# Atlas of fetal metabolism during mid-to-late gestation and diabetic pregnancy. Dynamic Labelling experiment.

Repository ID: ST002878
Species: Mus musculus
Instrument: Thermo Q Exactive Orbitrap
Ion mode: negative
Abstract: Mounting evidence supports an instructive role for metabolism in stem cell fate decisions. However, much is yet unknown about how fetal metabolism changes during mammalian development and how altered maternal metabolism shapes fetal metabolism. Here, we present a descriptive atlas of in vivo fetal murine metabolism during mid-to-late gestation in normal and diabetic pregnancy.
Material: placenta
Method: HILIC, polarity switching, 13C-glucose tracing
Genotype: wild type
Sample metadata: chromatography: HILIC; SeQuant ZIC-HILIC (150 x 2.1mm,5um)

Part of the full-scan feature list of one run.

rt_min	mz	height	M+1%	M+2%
8.81	292.0667	8.3e4	-	-
8.81	406.0370	8.2e4	-	-
8.81	177.0392	8.2e4	-	-
8.81	278.9806	7.3e4	-	-
8.81	726.0669	7.2e4	-	-
8.81	220.0817	7.2e4	-	-
8.81	103.0023	6.8e4	-	-
8.81	488.0575	6.7e4	-	-
8.81	141.0177	6.5e4	-	-
8.81	159.0284	6.5e4	-	-
8.81	270.9672	6.4e4	-	-
8.81	138.9787	6.4e4	-	-
8.81	867.0879	6.1e4	-	-
8.81	201.0368	6.1e4	-	-
8.81	270.0282	6.0e4	-	-
8.81	308.0978	6.0e4	-	-
8.81	397.0783	5.9e4	-	-
8.81	265.1472	5.7e4	-	-
8.81	323.0769	5.7e4	-	-
8.81	223.0448	5.3e4	-	-
8.81	485.9866	5.3e4	-	-
8.81	323.0611	5.1e4	-	-
8.81	394.0662	4.9e4	-	-
8.81	379.0677	4.7e4	-	-
8.81	351.0143	4.6e4	-	-
8.81	167.9958	4.1e4	-	-
8.81	300.0387	3.9e4	-	-
8.81	497.0998	3.8e4	-	-
8.81	264.0353	3.6e4	-	-
8.81	331.0710	3.3e4	-	-
8.81	277.1834	3.2e4	-	-
8.81	485.0999	3.0e4	-	-
8.81	294.0470	2.7e4	-	-
8.81	272.0882	2.5e4	-	-
8.81	172.9914	2.5e4	-	-
8.81	215.0551	2.4e4	-	-
8.81	444.9696	2.4e4	-	-
8.81	171.0761	2.1e4	-	-
8.81	263.9412	2.0e4	-	-
8.81	126.0546	2.0e4	-	-
8.86	219.0611	1.8e5	-	-
8.86	280.0124	1.6e5	-	-
8.86	145.0604	1.4e5	-	-
8.86	467.0896	1.3e5	-	-
8.86	266.0874	1.3e5	-	-
8.86	140.0161	1.2e5	-	-
8.86	422.0488	1.2e5	-	-
8.86	231.0264	1.1e5	-	-
8.86	371.1115	8.6e4	-	-
8.86	190.0344	8.3e4	-	-
8.86	140.0148	7.8e4	-	-
8.86	383.1182	7.8e4	-	-
8.86	217.0456	6.4e4	-	-
8.86	228.0616	6.1e4	-	-
8.86	407.1060	6.1e4	-	-
8.86	316.0425	5.8e4	-	-
8.86	276.0828	5.3e4	-	-
8.86	210.0067	5.2e4	-	-
8.86	630.1168	4.4e4	-	-
8.86	322.9859	4.1e4	-	-
8.86	425.1287	3.9e4	-	-
8.86	605.1916	3.9e4	-	-
8.86	337.0767	3.7e4	-	-
8.86	489.9915	3.6e4	-	-
8.86	293.1347	3.5e4	-	-
8.86	180.0029	3.5e4	-	-
8.86	460.1521	3.2e4	-	-
8.86	232.0208	3.1e4	-	-
8.86	368.0505	2.9e4	-	-
8.86	152.9943	2.3e4	-	-
8.92	622.0671	2.3e5	17	-
8.92	285.0180	1.9e5	-	-
8.92	279.9440	1.8e5	-	-
8.92	379.0065	1.7e5	-	-
8.92	661.0440	1.6e5	-	-
8.92	802.0630	1.5e5	-	-
8.92	420.9627	1.3e5	-	-
8.92	254.0331	8.6e4	-	-
8.92	161.9923	8.1e4	-	-
8.92	163.0234	7.4e4	-	-
8.92	141.0076	7.0e4	-	-
8.92	281.9355	6.6e4	-	-
8.92	246.0722	6.4e4	-	-
8.92	422.9707	6.2e4	-	-
8.92	325.0765	5.7e4	-	-
8.92	442.9444	3.3e4	-	-
8.92	370.0298	2.6e4	-	-
8.92	317.0268	2.6e4	-	-
8.92	137.0230	1.7e4	-	-
8.97	140.9159	2.1e5	-	-
8.97	601.1366	1.9e5	21	-
8.97	302.0637	1.9e5	-	-
8.97	335.9645	1.7e5	-	-
8.97	618.0017	1.2e5	-	-
8.97	476.9829	1.0e5	-	-
8.97	715.9785	9.5e4	-	-
8.97	498.9653	7.4e4	-	-
8.97	326.9876	6.8e4	-	-
8.97	445.0156	6.6e4	-	-
8.97	639.9834	5.8e4	-	-
8.97	400.0403	5.8e4	-	-
8.97	275.9436	4.5e4	-	-
8.97	303.0937	3.8e4	-	-
9.03	357.9463	2.3e5	-	-
9.03	133.0169	2.0e5	-	-
9.03	377.9205	1.4e5	-	-
9.03	372.1162	1.0e5	-	-
9.03	314.9643	9.0e4	-	-
9.03	574.9594	6.9e4	-	-
9.03	379.9281	5.9e4	-	-
9.03	596.9412	5.2e4	-	-
9.03	115.0056	5.1e4	-	-
9.03	399.9021	5.0e4	-	-
9.03	221.0591	3.4e4	-	-
9.03	159.0092	2.9e4	-	-
9.03	598.9053	2.0e4	-	-
9.08	274.0245	1.8e5	-	-
9.08	316.9531	1.2e5	-	-
9.08	136.0227	1.1e5	-	-
9.08	308.9911	1.1e5	-	-
9.08	401.0281	1.1e5	-	-
9.08	457.8863	8.7e4	-	-
9.08	455.9228	8.4e4	-	-
9.08	254.9358	8.3e4	-	-
9.08	433.9410	7.6e4	-	-
9.08	237.9798	6.3e4	-	-
9.08	336.0607	4.3e4	-	-
9.08	477.9050	4.0e4	-	-
9.08	267.0074	3.3e4	-	-
9.08	403.9168	3.3e4	-	-
9.08	264.0716	3.1e4	-	-
9.14	198.9167	2.2e5	-	-
9.14	308.0565	2.1e5	-	-
9.14	196.8936	2.0e5	-	-
9.14	158.9237	1.8e5	-	-
9.14	414.8447	1.5e5	-	-
9.14	412.8809	1.2e5	-	-
9.14	610.1638	9.5e4	-	-
9.14	178.8830	8.5e4	-	-
9.14	336.8862	8.5e4	-	-
9.14	314.8792	8.2e4	-	-
9.14	261.0369	7.9e4	-	-
9.14	238.8932	7.3e4	-	-
9.14	118.9501	6.7e4	-	-
9.14	98.9724	6.4e4	-	-
9.14	480.9803	6.3e4	-	-
9.14	192.0501	5.7e4	-	-
9.14	434.8625	5.6e4	-	-
9.14	356.8602	5.5e4	-	-
9.14	436.8264	5.3e4	-	-
9.14	476.9565	5.1e4	-	-
9.14	296.8685	4.8e4	-	-
9.14	232.9012	4.3e4	-	-
9.14	272.9465	4.2e4	-	-
9.14	202.8720	3.8e4	-	-
9.14	454.8368	3.8e4	-	-
9.14	330.8783	3.5e4	-	-
9.14	318.8755	3.2e4	-	-
9.14	230.9901	3.1e4	-	-
9.14	280.9087	3.0e4	-	-
9.14	237.9012	2.9e4	-	-
9.14	319.0355	2.7e4	-	-
9.14	156.9347	2.7e4	-	-
9.14	260.1241	2.4e4	-	-
9.14	280.8497	2.3e4	-	-
9.19	265.0418	1.4e5	-	-
9.19	262.0317	1.4e5	-	-
9.19	298.0452	9.1e4	-	-
9.19	493.9985	8.5e4	-	-
9.19	387.1163	6.8e4	-	-
9.19	519.0503	4.8e4	-	-
9.19	341.0871	4.2e4	-	-
9.19	537.0406	3.9e4	-	-
9.19	276.8943	3.9e4	-	-
9.19	255.9119	2.3e4	-	-
9.19	353.0712	1.9e4	-	-
9.25	72.9917	1.1e5	-	-
9.25	378.9800	1.0e5	-	-
9.25	782.1417	1.0e5	33	-
9.25	252.9721	9.3e4	-	-
9.25	277.0363	9.2e4	-	-
9.25	475.0284	6.9e4	-	-
9.25	203.0662	6.6e4	-	-
9.25	467.0439	5.5e4	-	-
9.25	135.0227	5.2e4	-	-
9.25	114.9984	4.7e4	-	-
9.25	727.1094	3.9e4	-	-
9.25	154.9948	3.4e4	-	-
9.25	238.9096	2.8e4	-	-
9.30	236.9869	1.6e5	-	-
9.30	387.0087	1.3e5	-	-
9.30	279.5658	1.0e5	-	-
9.30	228.9954	9.6e4	-	-
9.30	292.0423	6.9e4	-	-
9.30	306.9390	6.2e4	-	-
9.30	408.9905	5.2e4	-	-
9.30	312.9766	5.2e4	-	-
9.30	326.9724	4.6e4	-	-
9.30	269.0537	3.9e4	-	-
9.30	235.9905	3.7e4	-	-
9.30	304.9905	3.3e4	-	-
9.30	348.9541	1.9e4	-	-
9.30	398.1290	1.8e4	-	-
9.30	164.0703	1.6e4	-	-
9.30	170.1003	1.6e4	-	-
9.35	335.1562	1.5e5	-	-
9.35	609.0859	9.4e4	-	-
9.35	217.9728	6.5e4	-	-
9.35	444.0898	5.5e4	-	-
9.35	456.0204	5.5e4	-	-
9.35	124.0103	5.2e4	-	-
9.35	405.1265	5.0e4	-	-
9.35	124.0013	4.9e4	-	-
9.35	308.0979	4.8e4	-	-
9.35	293.9682	4.3e4	-	-
9.35	154.0051	3.2e4	-	-
9.35	510.0948	2.9e4	-	-
9.35	105.9345	2.2e4	-	-
9.35	144.0651	1.9e4	-	-
9.35	241.2161	1.4e4	-	-
9.41	189.0504	2.0e5	-	-
9.41	187.1075	1.8e5	-	-
9.41	603.9635	1.0e5	-	-
9.41	377.0112	9.4e4	-	-
9.41	763.1892	9.3e4	38	-
9.41	486.0310	8.9e4	-	-
9.41	338.9875	7.8e4	-	-
9.41	263.1603	5.2e4	-	-
9.41	215.1138	5.0e4	-	-
9.41	313.1703	4.9e4	-	-
9.41	505.0393	4.8e4	-	-
9.41	796.0269	4.1e4	-	-
9.41	745.9041	4.0e4	-	-
9.41	723.9221	3.9e4	-	-
9.41	668.9878	3.7e4	-	-
9.41	446.9752	3.5e4	-	-
9.41	766.0158	2.6e4	-	-
9.41	367.0091	2.1e4	-	-
9.41	269.2478	1.8e4	-	-
9.41	156.0110	1.8e4	-	-
9.41	86.0233	1.7e4	-	-
9.41	144.1098	1.4e4	-	-
9.41	224.0819	1.4e4	-	-
9.46	75.0074	1.7e5	-	-
9.46	319.0427	1.7e5	-	-
9.46	328.9361	1.7e5	-	-
9.46	390.9533	1.4e5	-	-
9.46	497.0534	1.0e5	-	-
9.46	565.0094	9.2e4	-	-
9.46	505.9556	8.2e4	-	-
9.46	645.9195	6.5e4	-	-
9.46	449.0325	6.1e4	-	-
9.46	285.0485	5.3e4	-	-
9.46	222.0608	4.6e4	-	-
9.46	641.9190	4.6e4	-	-
9.46	346.9464	4.6e4	-	-
9.46	506.0370	3.8e4	-	-
9.46	224.0223	3.3e4	-	-
9.46	389.9561	3.3e4	-	-
9.46	196.0114	2.7e4	-	-
9.46	468.9298	2.3e4	-	-
9.46	256.9517	2.3e4	-	-
9.46	545.1703	1.5e4	-	-
9.51	152.9848	1.9e5	-	-
9.51	79.9555	1.7e5	-	-
9.51	565.9532	1.3e5	-	-
9.51	647.9274	1.2e5	-	-
9.51	111.0186	8.5e4	-	-
9.51	310.9875	8.4e4	-	-
9.51	522.0397	7.5e4	-	-
9.51	270.0282	7.5e4	-	-
9.51	583.9637	7.4e4	-	-
9.51	570.0617	7.2e4	-	-
9.51	543.9425	7.1e4	-	-
9.51	78.9553	7.1e4	-	-
9.51	240.5464	6.5e4	-	-
9.51	504.0826	6.0e4	-	-
9.51	453.0189	5.9e4	-	-
9.51	351.0365	5.9e4	-	-
9.51	157.0103	5.4e4	-	-
9.51	513.9723	5.3e4	-	-
9.51	135.0328	5.3e4	-	-
9.51	182.0115	5.1e4	-	-
9.51	609.9599	5.0e4	-	-
9.51	271.1041	4.9e4	-	-
9.51	735.9902	4.8e4	-	-
9.51	141.2624	4.4e4	-	-
9.51	126.4975	4.3e4	-	-
9.51	739.0557	3.7e4	-	-
9.51	158.9183	3.2e4	-	-
9.51	717.0750	3.1e4	-	-
9.51	591.0424	2.9e4	-	-
9.51	73.9137	2.5e4	-	-
9.51	226.0017	2.3e4	-	-
9.51	383.1184	1.9e4	-	-
9.51	213.1848	1.9e4	-	-
9.57	106.9794	1.5e5	-	-
9.57	549.9508	1.0e5	-	-
9.57	565.0825	7.7e4	-	-
9.57	203.1024	7.2e4	-	-
9.57	182.9955	4.0e4	-	-
9.57	439.0947	3.9e4	-	-
9.57	196.9900	3.4e4	-	-
9.57	587.9348	3.1e4	-	-
9.57	153.0005	2.5e4	-	-
9.57	669.9087	2.4e4	-	-
9.57	704.9790	2.4e4	-	-
9.57	138.0547	2.3e4	-	-
9.57	149.9852	2.1e4	-	-
9.57	135.0491	2.1e4	-	-
9.57	573.0320	2.0e4	-	-
9.57	133.9904	1.8e4	-	-
9.57	100.0390	1.4e4	-	-
9.62	685.0044	2.0e5	19	-
9.62	706.9862	7.9e4	-	-
9.62	643.0230	7.8e4	-	-
9.62	669.0199	7.6e4	-	-
9.62	772.2164	6.9e4	-	-
9.62	323.0275	6.4e4	-	-
9.62	609.0091	5.8e4	-	-
9.62	607.1037	5.4e4	-	-
9.62	104.0339	4.6e4	-	-
9.62	246.9909	3.9e4	-	-
9.62	603.0022	3.8e4	-	-
9.62	262.9930	3.7e4	-	-
9.62	481.0485	3.2e4	-	-
9.62	329.0200	3.1e4	-	-
9.62	176.0187	3.1e4	-	-
9.62	360.9696	2.9e4	-	-
9.62	869.0428	2.7e4	-	-
9.62	542.9264	2.5e4	-	-
9.62	700.9785	2.3e4	-	-
9.62	782.9813	2.1e4	-	-
9.62	132.9221	1.9e4	-	-
9.62	687.1943	1.8e4	-	-
9.68	296.0073	2.3e5	9	-
9.68	536.0669	1.7e5	-	-
9.68	388.9646	1.3e5	-	-
9.68	230.9958	1.3e5	-	-
9.68	239.0026	9.6e4	-	-
9.68	480.9708	9.2e4	-	-
9.68	308.9775	8.7e4	-	-
9.68	424.9756	6.6e4	-	-
9.68	211.0002	6.0e4	-	-
9.68	522.9523	3.8e4	-	-
9.68	387.9684	2.8e4	-	-
9.68	150.0214	2.6e4	-	-
9.68	238.0063	2.4e4	-	-
9.68	398.9543	2.4e4	-	-
9.68	767.2443	2.3e4	-	-
9.68	868.2915	2.1e4	-	-
9.73	393.0066	1.0e5	-	-
9.73	387.1067	1.0e5	-	-
9.73	254.9903	9.0e4	-	-
9.73	467.0428	7.6e4	-	-
9.73	316.9800	6.7e4	-	-
9.73	271.9993	6.7e4	-	-
9.73	318.9996	6.5e4	-	-
9.73	431.0964	5.5e4	-	-
9.73	384.0315	5.2e4	-	-
9.73	466.9413	4.5e4	-	-
9.73	260.9094	4.4e4	-	-
9.73	313.0339	4.0e4	-	-
9.73	364.0808	3.6e4	-	-
9.73	787.9977	3.2e4	-	-
9.73	482.0079	3.0e4	-	-
9.73	450.1287	2.7e4	-	-
9.73	323.0797	2.5e4	-	-
9.73	314.9644	2.4e4	-	-
9.73	336.8865	2.0e4	-	-
9.73	380.9436	1.8e4	-	-
9.73	315.9836	1.7e4	-	-
9.73	291.1992	1.3e4	-	-
9.78	519.0504	2.2e5	17	-
9.78	378.9801	2.1e5	-	-
9.78	234.9127	2.1e5	-	-
9.78	262.0318	1.7e5	-	-
9.78	199.0001	1.6e5	-	-
9.78	252.9235	1.2e5	-	-
9.78	416.9647	1.1e5	-	-
9.78	402.0794	6.9e4	-	-
9.78	300.9778	6.2e4	-	-
9.78	338.8860	4.9e4	-	-
9.78	291.0826	4.5e4	-	-
9.78	476.9570	3.6e4	-	-
9.78	200.9422	3.3e4	-	-
9.78	220.8988	3.3e4	-	-
9.78	330.9008	3.1e4	-	-
9.78	235.0449	2.8e4	-	-
9.78	440.9718	2.5e4	-	-
9.78	440.0266	2.4e4	-	-
9.78	373.0989	2.0e4	-	-
9.78	394.9541	1.9e4	-	-
9.78	114.0183	1.6e4	-	-
9.78	380.8684	1.4e4	-	-
9.78	259.9128	1.2e4	-	-
9.84	265.0419	2.2e5	-	-
9.84	282.0281	1.8e5	-	-
9.84	316.0334	1.6e5	-	-
9.84	317.0980	1.3e5	-	-
